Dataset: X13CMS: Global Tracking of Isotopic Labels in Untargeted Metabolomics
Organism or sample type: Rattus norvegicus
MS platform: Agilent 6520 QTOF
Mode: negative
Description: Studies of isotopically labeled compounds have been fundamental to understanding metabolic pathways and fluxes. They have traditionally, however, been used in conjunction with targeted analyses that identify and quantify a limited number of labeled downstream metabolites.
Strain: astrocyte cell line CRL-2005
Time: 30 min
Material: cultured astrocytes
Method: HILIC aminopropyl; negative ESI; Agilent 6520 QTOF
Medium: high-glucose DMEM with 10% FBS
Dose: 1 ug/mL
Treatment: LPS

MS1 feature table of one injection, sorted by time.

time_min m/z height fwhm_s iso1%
22.23 658.428 6.0e3 71 -
22.23 714.393 3.6e3 71 -
22.23 189.035 2.8e3 36 -
22.25 716.388 4.1e3 67 27
22.26 190.037 7.0e3 81 -
22.28 164.037 8.4e3 80 -
22.28 214.039 4.2e3 22 -
22.28 192.035 2.9e3 78 -
22.30 504.573 2.9e3 72 -
22.31 508.566 8.8e3 77 -
22.31 506.569 7.4e3 75 -
22.31 654.437 3.9e3 62 -
22.31 730.369 3.1e3 52 -
22.31 133.011 2.5e3 30 -
22.31 790.320 2.4e3 62 -
22.33 155.063 8.0e3 77 -
22.33 582.499 7.5e3 72 -
22.33 512.561 3.9e3 75 -
22.33 372.682 3.6e3 75 -
22.34 662.427 2.7e3 47 -
22.34 89.970 2.6e3 80 -
22.34 167.988 2.4e3 32 -
22.36 376.676 7.4e3 76 -
22.36 586.495 4.4e3 70 -
22.36 938.188 3.0e3 63 -
22.37 374.679 7.7e3 76 -
22.37 598.474 6.2e3 63 -
22.37 140.975 3.7e3 66 -
22.37 732.366 3.2e3 64 -
22.37 446.614 3.1e3 69 -
22.37 926.210 3.0e3 69 -
22.39 450.608 9.1e3 69 -
22.39 452.606 5.4e3 69 -
22.45 526.538 6.5e3 67 -
22.45 580.503 5.1e3 69 -
22.45 378.673 3.7e3 75 -
22.47 524.540 8.5e3 69 -
22.47 584.496 6.7e3 73 -
22.47 656.433 6.1e3 71 -
22.47 388.656 3.1e3 63 -
22.48 602.469 3.8e3 63 -
22.48 670.415 2.9e3 53 -
22.50 242.789 1.1e4 74 -
22.50 70.947 2.6e3 88 -
22.53 660.427 4.5e3 69 -
22.55 87.973 4.0e3 84 -
22.55 528.536 3.7e3 64 -
22.56 214.045 6.7e3 27 -
22.56 600.471 5.8e3 63 -
22.56 612.470 2.6e3 25 -
22.58 596.479 4.2e3 59 -
22.59 466.582 6.6e3 60 -
22.59 390.653 6.4e3 61 -
22.59 464.585 5.9e3 58 -
22.59 142.973 4.5e3 79 -
22.59 227.994 3.0e3 65 -
22.61 942.182 2.9e3 63 -
22.61 956.157 2.5e3 56 -
22.62 676.402 4.0e3 53 -
22.62 734.362 2.9e3 58 -
22.64 240.792 7.3e3 73 -
22.64 320.715 6.8e3 66 -
22.66 522.544 6.2e3 67 -
22.66 616.447 3.6e3 44 -
22.66 462.589 2.4e3 40 -
22.70 538.520 4.3e3 55 -
22.72 392.650 6.3e3 63 -
22.72 544.511 3.0e3 52 -
22.73 314.724 1.0e4 68 -
22.73 690.382 2.8e3 42 -
22.73 130.086 2.5e3 82 -
22.75 172.957 3.4e3 83 -
22.75 484.554 2.9e3 42 -
22.77 244.786 6.0e3 71 -
22.77 540.515 5.6e3 53 -
22.78 672.410 4.3e3 64 -
22.80 336.689 4.5e3 45 -
22.80 612.458 2.5e3 22 -
22.81 334.692 7.9e3 55 -
22.81 542.513 4.7e3 56 -
22.81 674.405 4.5e3 60 -
22.81 214.042 3.5e3 10 -
22.81 470.577 2.5e3 54 -
22.83 336.132 4.4e3 42 -
22.83 614.453 3.8e3 52 -
22.83 688.388 2.6e3 34 -
22.84 186.828 7.1e3 62 -
22.84 480.562 2.9e3 40 -
22.86 330.698 5.5e3 49 -
22.86 291.207 4.1e3 228 -
22.86 408.624 3.5e3 48 -
22.86 394.647 3.4e3 62 -
22.87 334.134 1.2e4 50 -
22.87 258.763 9.1e3 56 -
22.87 256.765 6.2e3 58 -
22.87 292.138 4.9e3 37 -
22.87 468.580 4.8e3 57 -
22.89 260.760 5.9e3 56 -
22.89 328.115 2.9e3 28 -
22.89 304.993 2.4e3 20 -
22.91 783.239 1.0e4 65 35
22.91 332.695 9.6e3 55 -
22.91 356.944 2.8e3 23 -
22.91 267.038 2.6e3 22 -
22.92 482.556 3.4e3 49 -
22.92 160.061 3.0e3 14 -
22.94 285.009 5.3e3 20 -
22.94 556.495 2.6e3 35 -
22.95 406.627 3.2e3 48 -
22.95 246.056 2.9e3 37 -
22.95 358.941 2.8e3 22 -
22.95 618.446 2.6e3 51 -
22.97 283.012 6.4e3 23 -
22.97 72.944 3.6e3 94 -
22.97 319.238 3.4e3 180 -
22.97 263.053 2.5e3 30 -
23.02 128.034 1.1e4 32 -
23.02 248.049 3.2e3 9 -
23.02 117.054 2.9e3 6 -
23.02 320.969 2.5e3 23 -
23.11 87.009 1.2e4 10 -
23.12 219.010 9.9e3 6 -
23.12 274.968 7.3e3 6 -
23.14 220.020 9.2e3 7 -
23.19 269.085 5.7e3 18 -
23.20 266.074 6.9e3 22 -
23.22 298.158 2.9e3 25 -
23.22 249.033 2.8e3 33 -
23.23 118.966 9.0e3 25 -
23.23 104.036 3.4e3 61 -
23.23 385.162 3.1e3 16 -
23.25 231.061 5.1e3 15 -
23.25 300.109 3.0e3 14 -
23.27 134.942 6.0e3 20 -
23.27 315.109 5.4e3 15 -
23.27 320.994 4.3e3 21 -
23.28 285.112 5.9e3 25 -
23.28 255.105 3.3e3 21 -
23.30 238.996 7.0e3 25 -
23.30 396.899 2.6e3 7 -
23.31 155.001 7.6e3 47 -
23.31 174.105 4.8e3 36 -
23.31 336.971 3.9e3 18 -
23.31 207.067 2.8e3 73 -
23.31 215.048 2.6e3 15 -
23.31 352.953 2.5e3 27 -
23.33 119.034 5.3e3 41 -
23.34 209.002 5.7e3 35 -
23.34 222.049 3.5e3 6 -
23.34 254.975 3.2e3 18 -
23.36 336.976 3.5e3 23 -
23.36 298.915 2.9e3 24 -
23.37 158.989 8.7e3 31 -
23.39 404.956 2.9e3 28 -
23.41 231.064 4.8e3 19 -
23.41 131.081 4.1e3 49 -
23.41 338.931 3.3e3 13 -
23.41 380.915 2.5e3 11 -
23.42 420.931 2.9e3 35 -
23.42 282.048 2.5e3 24 -
23.44 224.984 7.6e3 29 -
23.44 322.956 5.8e3 36 -
23.44 306.981 5.4e3 29 -
23.44 240.961 3.7e3 13 -
23.44 160.021 2.8e3 38 -
23.44 282.936 2.5e3 12 -
23.47 284.897 3.5e3 19 -
23.47 114.986 2.8e3 84 -
23.48 241.090 8.7e3 62 -
23.48 390.941 3.2e3 29 -
23.50 292.965 4.9e3 38 -
23.50 406.917 3.2e3 18 -
23.52 155.063 2.7e3 58 -
23.52 280.922 2.6e3 6 -
23.52 254.970 2.5e3 22 -
23.53 338.925 3.0e3 8 -
23.55 268.914 2.5e3 7 -
23.56 144.973 6.8e3 50 -
23.56 368.860 2.5e3 7 -
23.58 143.978 3.1e3 48 -
23.61 194.986 5.3e3 57 -
23.62 104.953 1.0e4 68 -
23.62 406.913 2.8e3 7 -
23.66 308.941 5.8e3 40 -
23.66 332.142 3.9e3 43 -
23.66 324.922 3.3e3 39 -
23.67 324.918 3.7e3 11 -
23.69 226.934 3.3e3 23 -
23.69 91.003 2.4e3 7 -
23.70 120.927 7.6e3 68 -
23.70 210.961 7.1e3 49 -
23.70 376.925 3.3e3 39 -
23.72 278.947 6.2e3 53 -
23.73 240.964 3.6e3 26 -
23.73 392.904 3.5e3 47 -
23.75 222.048 5.6e3 74 -
23.75 262.973 2.8e3 54 -
23.75 446.868 2.5e3 9 -
23.77 310.898 4.1e3 32 -
23.77 325.050 2.5e3 59 -
